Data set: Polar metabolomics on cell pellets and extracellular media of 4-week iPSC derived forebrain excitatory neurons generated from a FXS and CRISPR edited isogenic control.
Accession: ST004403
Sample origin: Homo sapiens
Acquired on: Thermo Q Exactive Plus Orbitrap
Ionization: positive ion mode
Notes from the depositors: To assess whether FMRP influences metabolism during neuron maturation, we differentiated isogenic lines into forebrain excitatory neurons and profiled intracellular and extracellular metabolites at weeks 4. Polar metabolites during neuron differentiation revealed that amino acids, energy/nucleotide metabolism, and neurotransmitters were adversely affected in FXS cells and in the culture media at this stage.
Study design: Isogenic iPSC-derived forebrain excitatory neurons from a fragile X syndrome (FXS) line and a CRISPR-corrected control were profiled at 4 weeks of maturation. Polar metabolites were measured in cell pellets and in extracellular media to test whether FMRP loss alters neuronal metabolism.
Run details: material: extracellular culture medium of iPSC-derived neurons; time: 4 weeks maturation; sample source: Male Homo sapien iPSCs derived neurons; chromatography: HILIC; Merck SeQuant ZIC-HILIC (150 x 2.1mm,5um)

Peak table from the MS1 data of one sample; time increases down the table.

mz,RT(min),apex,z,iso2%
243.103,4.63,9.4e4,-,-
328.296,4.63,5.9e4,-,-
281.054,4.63,5.2e4,-,-
188.129,4.63,4.7e4,-,-
200.237,4.63,4.5e4,-,-
258.170,4.66,5.1e5,-,-
144.066,4.66,2.1e5,-,-
267.077,4.66,1.8e5,-,-
259.072,4.66,1.7e5,-,-
226.024,4.66,1.4e5,-,-
455.185,4.66,1.4e5,-,-
247.091,4.66,5.9e4,-,-
282.148,4.66,4.6e4,-,-
267.174,4.68,3.6e5,-,-
275.075,4.68,2.2e5,-,-
129.139,4.68,9.9e4,-,-
184.181,4.70,1.8e5,-,-
209.095,4.73,4.6e5,-,-
70.066,4.73,4.3e5,-,-
260.072,4.73,3.4e5,-,-
146.081,4.73,3.0e5,-,-
193.095,4.73,2.0e5,-,-
86.061,4.75,7.2e5,-,-
223.119,4.75,7.1e5,-,-
350.120,4.75,6.0e5,-,-
120.070,4.75,4.8e5,-,-
388.198,4.75,3.6e5,-,-
106.087,4.75,2.5e5,-,-
328.139,4.78,8.0e5,-,-
93.070,4.78,6.3e5,-,-
92.058,4.78,4.1e5,-,-
190.108,4.78,3.6e5,-,-
79.055,4.78,2.0e5,-,-
105.070,4.80,8.0e5,-,-
192.102,4.80,7.7e5,-,-
394.160,4.80,4.4e5,-,-
369.112,4.80,4.1e5,-,-
137.082,4.80,2.8e5,-,-
179.064,4.80,2.7e5,-,-
94.066,4.80,2.3e5,-,-
250.051,4.82,7.8e5,-,-
132.081,4.82,5.4e5,-,-
409.066,4.82,5.1e5,-,-
440.093,4.82,4.1e5,-,-
419.116,4.82,3.2e5,-,-
518.213,4.85,6.6e5,-,-
218.102,4.85,6.1e5,-,-
172.116,4.85,4.7e5,-,-
104.062,4.85,4.6e5,-,-
387.085,4.85,4.0e5,-,-
159.113,4.85,3.3e5,-,-
117.103,4.85,2.9e5,-,-
404.218,4.85,2.9e5,-,-
244.063,4.87,3.4e5,-,-
106.065,4.87,3.3e5,-,-
173.100,4.87,2.5e5,-,-
331.165,4.87,2.4e5,-,-
397.110,4.89,5.2e5,-,-
224.112,4.89,4.1e5,-,-
374.024,4.89,3.9e5,-,-
149.057,4.89,3.7e5,-,-
584.171,4.89,2.1e5,-,-
270.109,4.89,1.8e5,-,-
166.109,4.92,6.0e5,-,-
194.117,4.92,4.3e5,-,-
331.063,4.94,4.6e5,-,-
81.045,4.94,3.4e5,-,-
194.085,4.96,4.6e5,-,-
316.137,4.96,3.1e5,-,-
182.081,4.96,2.3e5,-,-
146.118,4.96,1.5e5,-,-
295.066,4.99,4.6e5,-,-
276.144,4.99,3.0e5,-,-
279.159,4.99,2.1e5,-,-
154.123,4.99,1.8e5,-,-
158.081,4.99,1.3e5,-,-
85.040,4.99,1.0e5,-,-
120.077,5.01,7.0e5,-,-
128.071,5.01,2.9e5,-,-
75.056,5.01,1.3e5,-,-
84.056,5.01,1.2e5,-,-
101.116,5.01,1.1e5,-,-
561.084,5.01,8.9e4,-,-
267.174,5.04,4.4e5,-,-
138.043,5.04,4.3e5,-,-
178.072,5.04,2.7e5,-,-
210.197,5.04,2.3e5,-,-
116.107,5.04,2.3e5,-,-
144.066,5.04,2.3e5,-,-
182.165,5.04,1.7e5,-,-
138.103,5.04,1.4e5,-,-
415.050,5.04,1.3e5,-,-
72.045,5.04,1.0e5,-,-
151.087,5.04,8.7e4,-,-
200.054,5.06,6.9e5,-,-
154.098,5.06,2.3e5,-,-
152.071,5.06,1.6e5,-,-
297.153,5.08,3.8e5,-,-
250.080,5.08,2.9e5,-,-
202.180,5.08,2.5e5,-,-
